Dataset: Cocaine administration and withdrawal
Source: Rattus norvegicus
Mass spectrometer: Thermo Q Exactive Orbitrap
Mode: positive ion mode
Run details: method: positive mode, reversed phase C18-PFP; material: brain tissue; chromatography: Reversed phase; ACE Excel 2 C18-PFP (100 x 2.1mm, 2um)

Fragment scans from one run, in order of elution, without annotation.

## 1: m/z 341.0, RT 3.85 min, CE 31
strong (>30%): 171.2
medium (5-30%): 310.2

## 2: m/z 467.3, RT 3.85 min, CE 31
strong (>30%): 450.2 458.7
medium (5-30%): 229.5 251.5 273.5 295.4 317.4 414.8 436.8
weak (<5%): 177.1 207.5 221.1 243.0 361.4 405.6 428.0

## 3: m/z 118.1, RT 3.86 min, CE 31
strong (>30%): 72.1

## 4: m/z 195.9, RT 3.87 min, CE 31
strong (>30%): 163.9
medium (5-30%): 177.1 178.1
weak (<5%): 133.1 134.2 135.2 137.1 149.0 151.0 154.1 167.0 179.1

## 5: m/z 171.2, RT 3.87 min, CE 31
strong (>30%): 89.1
medium (5-30%): 72.1 153.1
weak (<5%): 125.2 152.2

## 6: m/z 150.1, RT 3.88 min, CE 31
strong (>30%): 121.1 123.1 131.1 132.1
medium (5-30%): 104.2 107.2 122.2 130.1 133.2 150.2
weak (<5%): 103.2 120.1 148.3

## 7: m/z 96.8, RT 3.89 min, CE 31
strong (>30%): 69.2 79.1
medium (5-30%): 55.2
weak (<5%): 67.4

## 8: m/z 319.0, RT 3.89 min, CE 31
strong (>30%): 272.2 300.1 301.2
medium (5-30%): 138.2 149.2 150.2 167.2 169.2 177.0 188.2 195.2 221.3 234.1 236.4 246.2 254.1 257.1 258.1 261.1 263.1 271.5 273.2 274.2 275.2 276.4 277.2 278.1 287.0 288.2 289.2 290.1 291.1 292.1 299.1 302.2 316.3

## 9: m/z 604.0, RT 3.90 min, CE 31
strong (>30%): 301.2 302.1 303.2
medium (5-30%): 272.2 304.2
weak (<5%): 271.2 273.3 300.3 435.1 455.3

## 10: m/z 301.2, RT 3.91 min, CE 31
strong (>30%): 133.2 134.1
medium (5-30%): 271.2
weak (<5%): 132.2 135.2 270.2

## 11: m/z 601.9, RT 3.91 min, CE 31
strong (>30%): 301.1 302.2 303.1 330.3 404.3 432.3 433.3 434.3 435.4 473.2 490.3 542.4 549.0 556.3 566.6 569.8 572.1 573.6 581.9 584.2
medium (5-30%): 299.7 304.1 375.1 437.4 451.4 465.8 524.3 554.3 555.3 557.4 558.0 565.3 567.2 575.6 578.5 582.9

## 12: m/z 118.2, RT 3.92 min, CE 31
strong (>30%): 72.1

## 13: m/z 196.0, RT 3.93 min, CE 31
strong (>30%): 150.1 164.0
medium (5-30%): 149.1 163.2

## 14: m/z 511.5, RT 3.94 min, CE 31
strong (>30%): 494.3
medium (5-30%): 221.1 229.6 251.6 273.6 295.5 317.5 458.9 480.7 493.7 502.7
weak (<5%): 177.0 199.2 207.6 243.1 265.0 309.1 339.4 353.2 361.5 383.3 405.4 427.6 449.4 450.2 472.5

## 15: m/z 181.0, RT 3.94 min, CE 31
strong (>30%): 133.1 134.1 149.0
medium (5-30%): 132.3 135.1 163.1
weak (<5%): 161.0 162.0

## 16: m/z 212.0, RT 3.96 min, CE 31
strong (>30%): 149.1 193.2 194.1 195.1
medium (5-30%): 109.4 119.0 123.2 135.1 150.2 151.1 153.1 155.2 165.2 166.2 167.1 168.1 169.0 170.1 175.1 175.9 177.2 179.1 180.1 181.1 183.1 184.1 185.1
weak (<5%): 70.1 105.1 121.1 127.3 137.2 141.1 147.1 154.2 182.1

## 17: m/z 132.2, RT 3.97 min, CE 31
strong (>30%): 86.1
weak (<5%): 114.0

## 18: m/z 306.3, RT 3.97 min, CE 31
strong (>30%): 288.1
medium (5-30%): 228.1 260.1 289.2
weak (<5%): 146.0 201.1 242.1

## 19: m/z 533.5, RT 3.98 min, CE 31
strong (>30%): 516.3
medium (5-30%): 177.0 207.7 221.1 229.7 243.1 251.5 265.0 273.7 295.5 317.5 339.5 480.9 502.9 524.7
weak (<5%): 199.1 229.1 252.2 309.0 353.1 361.4 383.6 397.0 405.1 427.6 449.5 471.5 472.2 494.4

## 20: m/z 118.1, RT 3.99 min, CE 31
strong (>30%): 72.1

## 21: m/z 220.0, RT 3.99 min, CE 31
strong (>30%): 202.2 203.1
medium (5-30%): 126.1 201.2
weak (<5%): 159.1 173.1 174.1 177.1 184.0 187.1 188.0 191.0 205.1

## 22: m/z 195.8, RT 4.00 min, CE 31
strong (>30%): 163.2 164.0
medium (5-30%): 150.1 177.1 178.1
weak (<5%): 89.1 133.1 134.1 135.2 137.1 149.1 151.0 153.2 154.2 167.1 179.1

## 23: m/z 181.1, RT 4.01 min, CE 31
strong (>30%): 133.2 134.1 149.0
medium (5-30%): 135.1 163.1
weak (<5%): 123.2 132.1 161.0 162.1

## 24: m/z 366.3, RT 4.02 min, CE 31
strong (>30%): 320.3
medium (5-30%): 264.2 293.3 321.3 322.3
weak (<5%): 246.2 292.2 305.3

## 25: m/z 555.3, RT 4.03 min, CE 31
strong (>30%): 538.3
medium (5-30%): 177.1 199.1 221.1 229.6 243.0 251.5 265.1 273.6 295.5 309.1 317.6 405.3 502.8 524.8 537.5
weak (<5%): 207.7 238.2 252.2 294.5 300.2 339.4 344.1 353.2 361.5 383.7 397.0 427.4 449.4 471.5 480.9 493.5 494.2 516.3

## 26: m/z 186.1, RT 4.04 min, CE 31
strong (>30%): 88.1 110.1 167.0 168.2 169.0
medium (5-30%): 83.1 111.1 123.1 126.1 129.1 138.3 139.1 140.2 141.2 143.1 149.1 151.1 153.1 154.1 157.1 158.2 170.1
weak (<5%): 85.1 99.1 109.0 115.0 125.1 127.1 137.2 142.1 144.1 145.2 150.1 155.1 159.1

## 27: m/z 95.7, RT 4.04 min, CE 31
strong (>30%): 67.2
medium (5-30%): 63.2 79.3

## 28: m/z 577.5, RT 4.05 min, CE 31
strong (>30%): 560.3
medium (5-30%): 177.1 199.2 207.6 221.0 229.8 243.2 251.6 265.0 273.5 295.7 309.0 317.7 339.3 353.1 515.8 525.0 538.3 546.8
weak (<5%): 221.7 229.2 282.2 294.5 316.9 326.3 361.0 361.8 383.5 397.1 405.6 426.7 427.6 449.8 471.5 493.6 502.7

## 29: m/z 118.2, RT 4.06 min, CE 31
strong (>30%): 72.1
weak (<5%): 91.1

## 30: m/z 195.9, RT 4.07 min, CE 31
strong (>30%): 164.0
medium (5-30%): 163.3 177.1 178.1
weak (<5%): 134.1 135.2 150.1 154.2

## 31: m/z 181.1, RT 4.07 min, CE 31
strong (>30%): 133.1 134.1 149.0
medium (5-30%): 135.1 163.1
weak (<5%): 123.1 132.3 161.0 162.0

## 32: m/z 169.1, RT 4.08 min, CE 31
strong (>30%): 137.0 150.1 151.1
medium (5-30%): 123.2 141.1
weak (<5%): 109.0 152.1

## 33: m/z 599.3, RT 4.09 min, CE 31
strong (>30%): 582.4
medium (5-30%): 177.1 199.1 207.6 221.1 229.5 243.1 251.6 265.0 273.2 273.8 295.4 309.0 317.7 339.6 353.0 449.6 515.7 537.8 546.9 560.0 568.9 581.5
weak (<5%): 282.2 287.2 296.1 316.8 360.7 361.5 383.4 397.1 405.4 427.6 471.8 493.5 524.8

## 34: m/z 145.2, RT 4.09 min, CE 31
strong (>30%): 85.1 127.0
medium (5-30%): 86.1 99.1 101.0
weak (<5%): 98.1 103.1

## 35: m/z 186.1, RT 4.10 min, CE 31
strong (>30%): 110.1 167.0 168.3 169.0
medium (5-30%): 111.1 123.1 125.0 126.1 139.2 140.1 141.0 143.1 149.2 151.1 153.0 154.0 157.1 159.0 170.1
weak (<5%): 87.2 88.0 109.5 127.1 129.1 137.1 138.4 142.1 155.0 158.1

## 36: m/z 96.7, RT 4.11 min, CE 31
strong (>30%): 55.1 69.1 79.2
weak (<5%): 67.3 68.1 70.1

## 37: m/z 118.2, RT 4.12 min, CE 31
strong (>30%): 72.1

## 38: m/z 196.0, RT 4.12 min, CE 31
strong (>30%): 134.1 135.1 164.0
medium (5-30%): 136.1
weak (<5%): 177.1 178.1

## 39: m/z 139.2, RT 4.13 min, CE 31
strong (>30%): 69.1 121.1
medium (5-30%): 83.0 95.2 139.1
weak (<5%): 70.0 93.1 97.1 107.1

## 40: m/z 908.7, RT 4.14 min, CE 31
strong (>30%): 834.7 840.8
medium (5-30%): 538.1 636.8 637.6 693.7 707.2 738.4 739.2 795.1
weak (<5%): 541.4 579.2 624.6 670.5 690.2 724.0 825.0 842.5 864.2
